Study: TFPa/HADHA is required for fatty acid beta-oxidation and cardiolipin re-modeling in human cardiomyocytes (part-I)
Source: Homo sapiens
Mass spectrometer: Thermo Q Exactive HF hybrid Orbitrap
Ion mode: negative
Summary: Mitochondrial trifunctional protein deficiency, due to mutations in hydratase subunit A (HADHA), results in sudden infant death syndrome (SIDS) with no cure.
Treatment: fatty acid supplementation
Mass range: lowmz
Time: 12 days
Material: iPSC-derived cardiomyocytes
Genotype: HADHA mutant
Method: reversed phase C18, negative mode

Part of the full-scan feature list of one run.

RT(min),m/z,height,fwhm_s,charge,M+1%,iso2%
7.46,134.893,1.4e5,3,-,-,-
7.46,819.640,1.4e5,3,-,-,-
7.46,788.640,1.7e5,3,-,-,-
7.46,938.693,1.5e5,5,-,-,-
7.47,130.040,3.8e5,152,-,-,-
7.47,176.659,2.1e5,5,-,-,-
7.47,810.684,1.7e5,5,1,59,-
7.47,223.020,1.6e5,7,-,-,-
7.48,856.689,5.8e5,5,1,65,19
7.48,209.004,2.0e5,7,-,-,-
7.48,712.620,1.5e5,5,-,-,-
7.49,846.661,5.7e5,5,1,52,41
7.49,731.631,2.4e5,5,1,70,-
7.49,873.678,2.3e5,5,-,-,-
7.49,291.008,1.6e5,13,-,-,-
7.49,208.350,1.3e5,9,-,-,-
7.49,136.050,1.2e5,11,-,-,-
7.49,805.611,1.2e5,3,-,-,-
7.50,620.599,2.6e5,4,1,52,-
7.50,952.708,1.8e5,4,-,-,-
7.50,738.626,1.2e5,4,1,28,-
7.50,780.583,8.1e5,5,1,63,23
7.50,657.580,7.4e5,4,-,-,-
7.50,239.059,2.4e5,3,-,-,-
7.50,304.247,1.3e5,6,-,-,-
7.51,165.040,2.2e5,4,-,-,-
7.51,313.079,1.5e5,4,-,-,-
7.53,658.574,5.6e5,5,1,48,9
7.53,282.252,1.4e5,4,-,-,-
7.53,790.603,5.8e5,3,1,57,18
7.53,640.581,5.4e5,4,-,-,-
7.53,668.606,3.6e5,7,-,-,-
7.53,764.588,2.9e5,4,1,56,27
7.53,642.579,1.7e5,4,1,59,-
7.53,735.627,1.6e5,4,-,-,-
7.53,630.620,1.3e5,4,-,-,-
7.53,718.637,1.2e5,4,-,-,-
7.53,358.995,1.2e5,2,-,-,-
7.54,732.652,1.7e5,5,-,-,-
7.55,212.929,1.2e5,2,-,-,-
7.56,211.229,1.6e5,5,-,-,-
7.56,641.585,3.2e5,4,-,-,-
7.56,116.920,2.5e5,19,-,-,-
7.56,708.609,2.1e5,3,-,-,-
7.57,215.897,1.4e5,10,-,-,-
7.59,116.927,1.2e6,3,-,-,-
7.59,158.938,2.2e5,11,-,-,-
7.60,212.097,1.5e5,5,-,-,-
7.62,465.468,1.2e5,2,-,-,-
7.62,139.006,2.9e5,7,-,-,-
7.63,116.024,2.3e5,105,-,-,-
7.66,212.129,7.4e5,5,-,-,-
7.68,784.624,5.2e5,4,1,51,19
7.68,711.627,2.5e5,4,1,42,-
7.68,808.614,2.3e5,4,-,-,-
7.68,212.925,1.3e5,6,-,-,-
7.68,112.984,6.5e5,25,-,-,-
7.68,212.016,6.1e5,6,-,-,-
7.68,212.052,1.6e5,4,-,-,-
7.69,102.931,3.4e5,45,-,-,-
7.69,684.609,3.2e5,4,1,53,31
7.70,708.652,6.3e5,4,1,49,14
7.70,694.636,5.8e5,4,1,52,-
7.70,134.894,2.0e5,7,-,-,-
7.70,759.615,1.3e5,4,1,61,-
7.70,345.137,1.3e5,4,-,-,-
7.71,160.979,1.7e5,16,-,-,-
7.71,682.637,1.7e5,4,1,54,-
7.71,434.339,1.5e5,7,-,-,-
7.71,405.304,1.3e5,8,-,-,-
7.71,269.249,1.7e5,12,-,-,-
7.71,135.035,1.5e5,103,-,-,-
7.71,417.322,1.3e5,12,-,-,-
7.72,215.899,1.3e5,6,-,-,-
7.72,146.035,1.2e5,7,-,-,-
7.73,810.641,4.6e5,5,1,43,10
7.73,733.601,3.0e5,4,1,43,-
7.73,665.621,2.5e5,4,1,35,-
7.73,719.584,2.2e5,4,-,-,-
7.73,668.620,1.8e5,4,1,41,-
7.73,819.641,1.7e5,5,1,73,-
7.73,679.637,1.7e5,4,-,-,-
7.73,680.640,1.3e5,2,-,-,-
7.73,383.175,1.2e5,6,-,-,-
7.74,692.620,2.6e5,4,-,-,-
7.74,450.315,2.6e5,9,-,-,-
7.74,619.462,2.0e5,6,1,44,-
7.74,143.990,2.0e5,41,-,-,-
7.74,577.415,1.5e5,6,-,-,-
7.74,141.052,1.5e5,27,-,-,-
7.74,420.323,1.4e5,11,-,-,-
7.74,272.096,1.5e5,10,-,-,-
7.74,605.447,1.4e5,6,1,53,-
7.74,226.090,1.2e5,6,-,-,-
7.75,507.376,1.6e5,7,-,-,-
7.75,493.359,1.6e5,7,-,-,-
7.76,508.350,1.1e5,6,-,-,-
7.76,720.653,1.1e5,4,-,-,-
7.77,212.129,7.0e5,3,-,-,-
7.78,212.097,1.3e5,5,-,-,-
7.80,119.024,2.2e5,116,-,-,-
7.81,112.984,7.0e5,5,-,-,-
7.81,680.620,1.4e5,4,-,-,-
7.82,212.129,7.1e5,2,-,-,-
7.82,694.636,2.9e5,5,-,-,-
7.82,697.611,1.4e5,5,-,-,-
7.82,212.052,1.2e5,7,-,-,-
7.82,670.592,1.3e5,4,1,30,70
7.82,684.608,1.3e5,4,-,-,-
7.84,212.022,4.4e5,3,-,-,-
7.84,118.003,1.5e5,13,-,-,-
7.84,208.351,1.4e5,14,-,-,-
7.84,141.018,1.3e5,18,-,-,-
7.84,102.937,1.1e5,4,-,-,-
7.87,212.132,7.6e5,17,-,-,-
7.88,211.227,2.3e5,5,-,-,-
7.88,212.927,2.3e5,5,-,-,-
7.88,117.927,1.9e5,42,-,-,-
7.88,212.097,1.2e5,3,-,-,-
7.89,220.020,2.7e5,34,-,-,-
7.89,122.035,1.7e5,10,-,-,-
7.89,139.006,3.3e5,18,-,-,-
7.89,116.971,2.8e5,50,-,-,-
7.90,239.059,1.5e5,5,-,-,-
7.93,112.984,7.6e5,7,-,-,-
7.93,212.128,6.7e5,4,-,-,-
7.93,395.266,1.3e5,15,-,-,-
7.93,116.933,1.3e5,27,-,-,-
7.95,127.036,1.6e5,2,-,-,-
7.95,102.956,1.2e5,18,-,-,-
7.95,116.920,2.8e5,41,-,-,-
7.95,129.975,1.3e5,32,-,-,-
7.97,101.932,9.9e5,10,1,10,-
7.97,243.953,4.5e5,33,-,-,-
7.97,121.943,1.7e5,17,-,-,-
7.97,119.946,4.6e5,37,-,-,-
7.98,479.483,2.9e5,4,1,36,-
7.98,208.354,1.2e5,7,-,-,-
7.99,683.584,3.0e5,5,1,37,-
7.99,481.331,2.3e5,17,1,16,-
7.99,370.244,1.8e5,19,-,-,-
7.99,216.934,1.6e5,14,-,-,-
7.99,223.020,1.4e5,12,-,-,-
7.99,215.897,1.4e5,12,-,-,-
7.99,211.230,1.3e5,3,-,-,-
7.99,669.569,1.2e5,3,-,-,-
8.01,212.015,6.2e5,2,-,-,-
8.02,194.988,1.6e5,17,-,-,-
8.02,788.546,1.4e5,6,-,-,-
8.03,112.984,7.5e5,14,-,-,-
8.04,122.035,1.8e5,23,-,-,-
8.04,211.229,1.2e5,2,-,-,-
8.05,828.650,4.6e5,5,1,50,-
8.06,212.128,5.6e5,5,-,-,-
8.06,160.978,1.5e5,11,-,-,-
8.06,212.052,1.4e5,11,-,-,-
8.07,668.613,2.9e5,4,-,-,-
8.07,737.643,2.6e5,4,1,54,17
8.07,792.619,2.1e5,4,-,-,-
8.07,262.976,1.4e5,29,-,-,-
8.08,734.668,4.6e5,3,1,51,-
8.08,720.652,3.5e5,4,1,54,-
8.08,834.630,2.7e5,4,1,57,-
8.08,669.616,2.5e5,5,1,57,-
8.08,276.992,1.9e5,52,-,-,-
8.09,710.624,3.2e5,4,-,-,-
8.09,212.927,1.8e5,3,-,-,-
8.09,211.227,1.6e5,3,-,-,-
8.09,215.899,1.3e5,3,-,-,-
8.10,212.021,4.5e5,5,-,-,-
8.10,652.626,3.7e5,4,-,-,-
8.10,666.641,3.2e5,5,1,60,-
8.10,212.133,5.6e5,5,1,13,-
8.12,648.629,3.9e5,4,1,53,-
8.12,653.629,1.8e5,4,-,-,-
8.14,116.927,1.2e6,7,-,-,-
8.15,735.480,2.1e5,5,2,76,-
8.15,710.472,4.2e5,5,1,48,-
8.15,704.657,1.3e5,4,-,-,-
8.15,160.978,1.3e5,5,-,-,-
8.16,792.618,2.1e5,3,1,53,-
8.16,158.938,2.1e5,3,-,-,-
8.16,212.925,1.8e5,3,-,-,-
8.16,211.229,1.6e5,5,-,-,-
8.16,718.673,1.4e5,4,-,-,-
8.17,668.613,2.9e5,4,-,-,-
8.18,670.612,1.4e5,2,1,26,-
8.19,116.927,1.0e6,6,-,-,-
8.19,710.974,4.1e5,5,-,-,-
8.19,139.006,5.9e5,9,-,-,-
8.19,263.950,1.8e5,3,-,-,-
8.20,136.891,6.5e5,2,-,-,-
8.20,212.015,5.6e5,3,-,-,-
8.20,135.894,2.5e5,2,-,-,-
8.20,245.068,1.5e5,2,-,-,-
8.22,297.244,1.7e5,3,-,-,-
8.22,764.580,1.2e5,4,-,-,-
8.22,212.018,8.0e5,30,-,-,-
8.22,212.097,1.5e5,6,-,-,-
8.23,805.625,2.6e5,6,-,-,-
8.23,345.137,2.3e5,8,-,-,-
8.23,359.153,2.3e5,10,-,-,-
8.23,777.593,1.7e5,9,-,-,-
8.24,302.089,4.0e5,10,-,-,-
8.24,255.073,1.5e5,10,-,-,-
8.24,256.083,1.3e5,6,-,-,-
8.25,619.462,2.4e5,10,-,-,-
8.25,420.323,2.4e5,9,-,-,-
8.25,116.024,2.2e5,101,-,-,-
8.25,279.233,1.2e5,11,-,-,-
8.25,344.135,1.1e6,9,-,-,-
8.25,450.315,5.1e5,8,-,-,-
8.25,819.640,3.3e5,5,1,48,-
8.25,605.447,2.4e5,8,1,50,-
8.25,507.377,2.3e5,12,1,53,-
8.25,473.283,2.3e5,7,-,-,-
8.25,812.655,1.9e5,6,1,55,-
8.25,620.464,1.8e5,4,-,-,-
8.25,383.175,1.7e5,7,-,-,-
8.25,763.577,1.6e5,5,-,-,-
8.25,327.112,1.4e5,2,-,-,-
8.25,294.179,1.4e5,6,-,-,-
8.25,211.226,1.3e5,7,-,-,-
8.25,339.233,1.3e5,4,-,-,-
8.25,403.307,1.1e5,8,-,-,-
8.26,806.627,1.7e5,7,-,-,-
8.26,369.159,1.6e5,8,-,-,-
8.26,577.414,1.4e5,5,1,54,-
8.26,282.252,1.2e5,2,-,-,-
8.28,144.056,2.9e5,171,-,-,-
8.29,212.927,1.8e5,8,-,-,-
8.29,211.229,1.6e5,3,-,-,-
8.29,165.040,1.5e5,3,-,-,-
8.29,313.079,1.3e5,2,-,-,-
8.30,239.059,1.7e5,5,-,-,-
8.30,838.670,1.2e5,3,1,62,-
8.30,212.022,3.9e5,2,1,10,-
8.33,212.097,1.5e5,3,-,-,-
8.33,710.668,1.3e5,3,-,-,-
8.36,736.488,5.0e5,5,2,89,-
8.36,116.971,1.9e5,6,-,-,-
8.36,121.943,1.3e5,9,-,-,-
8.36,469.266,1.2e5,9,-,-,-
8.37,212.056,2.0e5,3,-,-,-
8.37,208.351,1.4e5,22,-,-,-
8.37,215.899,1.3e5,11,-,-,-
8.38,158.938,2.9e5,13,-,-,-
8.38,211.226,1.7e5,3,-,-,-
8.38,212.927,1.6e5,4,-,-,-
8.38,370.244,1.5e5,15,-,-,-
8.40,141.052,1.6e5,13,-,-,-
8.40,143.990,1.4e5,10,-,-,-
8.41,215.897,1.4e5,20,-,-,-
8.42,120.056,4.3e5,259,-,-,-
8.42,122.035,2.0e5,15,-,-,-
8.42,339.200,1.6e5,3,-,-,-
8.42,223.020,1.3e5,12,-,-,-
8.42,146.965,1.1e6,10,-,-,-
8.42,101.932,1.1e6,8,-,-,-
8.42,119.946,3.1e5,14,-,-,-
8.42,116.971,2.2e5,7,-,-,-
8.42,276.992,1.7e5,15,-,-,-
8.42,209.004,1.5e5,12,-,-,-
8.42,291.007,1.5e5,5,-,-,-
8.42,262.976,1.3e5,10,-,-,-
8.42,395.265,1.3e5,7,-,-,-
8.43,112.984,7.6e5,16,-,-,-
8.43,102.956,1.2e5,5,-,-,-
8.43,133.051,1.1e5,3,-,-,-
8.44,160.979,1.4e5,19,-,-,-
8.45,116.927,1.1e6,11,-,-,-
8.45,220.020,2.0e5,16,-,-,-
8.45,698.472,1.8e5,5,2,113,-
8.46,243.953,3.7e5,13,-,-,-
8.46,749.496,1.2e5,4,2,98,-
8.46,114.935,2.7e5,100,-,-,-
8.47,139.006,5.4e5,2,-,-,-
8.47,212.056,2.3e5,9,-,-,-
8.47,788.547,1.2e5,3,-,-,-
8.48,211.230,1.5e5,5,-,-,-
8.49,711.480,6.1e5,6,2,93,-
8.49,736.990,2.3e5,4,-,-,-
8.51,212.097,1.8e5,7,-,-,-
8.52,212.129,6.5e5,4,-,-,-
8.53,338.198,1.2e5,3,-,-,-
8.54,139.006,5.9e5,6,-,-,-
8.54,215.896,1.3e5,3,-,-,-
8.54,141.018,1.2e5,3,-,-,-
8.55,805.625,2.3e5,12,1,75,38
8.55,820.643,1.9e5,8,1,24,-
8.55,473.282,1.8e5,5,1,24,-
8.55,451.309,1.5e5,2,-,-,-
8.56,492.362,1.1e6,14,-,-,-
8.56,450.315,5.0e5,14,-,-,-
8.56,493.359,2.8e5,9,1,35,-
8.56,359.153,2.1e5,15,-,-,-
8.56,763.578,1.6e5,3,-,-,-
8.56,577.415,1.4e5,7,-,-,-
8.56,339.233,1.3e5,10,-,-,-
8.56,345.138,2.3e5,13,-,-,-
8.56,777.593,2.2e5,11,-,-,-
8.56,255.073,1.7e5,13,-,-,-
8.56,256.083,1.2e5,11,-,-,-
8.57,155.070,1.7e5,22,-,-,-
8.58,212.924,1.4e5,5,-,-,-
8.58,212.927,1.7e5,16,-,-,-
8.59,563.400,1.2e5,5,-,-,-
8.60,122.035,1.9e5,18,-,-,-
8.60,211.230,1.4e5,5,-,-,-
8.61,139.006,6.2e5,2,-,-,-
8.61,135.894,2.7e5,3,-,-,-
8.61,171.102,1.4e5,18,-,-,-
8.61,877.665,1.3e5,2,-,-,-
8.61,465.327,1.2e5,6,-,-,-
8.61,136.891,8.3e5,3,-,-,-
8.62,128.034,1.1e5,7,-,-,-
8.63,290.969,1.5e5,4,-,-,-
8.64,132.056,3.5e5,214,-,-,-
8.64,165.040,1.5e5,3,-,-,-
8.64,133.040,1.3e5,4,-,-,-
8.64,215.899,1.3e5,16,-,-,-
8.64,313.078,1.2e5,3,-,-,-
8.65,101.932,1.0e6,3,-,-,-
8.65,239.059,1.3e5,4,-,-,-
8.66,212.017,7.2e5,3,-,-,-
8.66,737.496,5.2e5,8,2,98,-
8.66,160.978,1.5e5,2,-,-,-
8.66,738.499,2.5e5,8,2,56,-
8.66,417.322,1.2e5,7,-,-,-
8.67,117.927,1.8e5,15,-,-,-
8.67,208.353,1.3e5,4,-,-,-
8.67,705.554,1.2e5,3,-,-,-
8.68,194.988,1.8e5,14,-,-,-
8.68,211.226,1.6e5,6,-,-,-
8.68,291.007,1.2e5,5,-,-,-
8.68,508.350,1.2e5,4,-,-,-
8.69,146.965,9.3e5,12,-,-,-
8.69,212.021,6.2e5,3,-,-,-
8.69,680.657,5.0e5,4,-,-,-
8.69,670.629,1.3e5,2,-,-,-
8.69,394.288,1.2e5,2,-,-,-
8.69,694.672,4.3e5,5,1,55,-
8.69,212.924,1.3e5,4,-,-,-
8.69,282.252,1.2e5,10,-,-,-
8.70,112.984,8.1e5,2,-,-,-
8.72,681.661,2.3e5,5,-,-,-
8.72,212.056,2.3e5,11,-,-,-
8.72,276.992,2.1e5,12,-,-,-
8.72,481.331,1.8e5,17,-,-,-
8.72,129.975,1.4e5,6,-,-,-
8.72,919.602,1.2e5,2,1,88,-
8.72,101.932,1.2e6,4,-,-,-
8.72,394.263,6.0e5,17,1,20,-
8.72,243.953,4.2e5,10,-,-,-
8.72,116.971,2.7e5,9,-,-,-
8.72,128.003,1.6e5,10,-,-,-
8.72,469.266,1.3e5,6,-,-,-
8.72,102.956,1.2e5,5,-,-,-
8.72,118.968,1.2e5,8,-,-,-
8.73,212.084,8.1e5,9,-,-,-
8.73,212.015,6.6e5,4,1,8,-
8.73,212.128,5.8e5,4,-,-,-
8.74,112.984,8.9e5,8,-,-,-
8.75,212.131,7.8e5,38,-,-,-
8.75,220.020,2.3e5,15,-,-,-
8.76,262.976,1.3e5,11,-,-,-
8.77,119.946,3.0e5,13,-,-,-
8.77,699.480,1.4e5,3,1,28,-
8.77,143.990,1.8e5,10,-,-,-
8.78,750.503,1.2e5,5,2,83,-
8.80,212.093,2.5e5,7,-,-,-
8.82,712.488,7.3e5,5,2,93,-
8.82,135.894,2.5e5,4,-,-,-
8.82,737.998,1.7e5,3,-,-,-
8.82,699.981,1.5e5,2,-,-,-
8.83,909.699,1.7e5,4,1,86,-
8.83,116.927,9.8e5,6,-,-,-
8.83,493.359,2.2e5,14,-,-,-
8.83,605.447,1.2e5,4,-,-,-
8.84,777.594,2.2e5,4,1,50,-
8.84,737.495,1.6e5,3,-,-,-
8.85,139.006,6.2e5,14,-,-,-
8.85,136.890,5.8e5,4,-,-,-
8.85,877.665,1.3e5,3,-,-,-
8.85,431.193,1.3e5,4,-,-,-
8.85,132.899,1.3e5,3,-,-,-
8.86,619.462,1.7e5,9,1,47,-
8.86,369.159,1.5e5,9,-,-,-
8.86,294.179,1.4e5,8,-,-,-
8.86,763.578,1.3e5,9,-,-,-
8.88,211.229,2.0e5,4,-,-,-
8.88,212.924,1.9e5,5,-,-,-
8.89,805.625,3.0e5,10,1,52,-
8.89,507.375,2.7e5,11,-,-,-
8.89,473.283,2.1e5,8,1,36,-
8.89,820.643,2.1e5,7,1,58,-
8.89,255.073,1.6e5,12,-,-,-
8.89,339.233,1.4e5,10,-,-,-
8.89,279.233,1.4e5,2,-,-,-
8.89,146.024,1.3e5,8,-,-,-
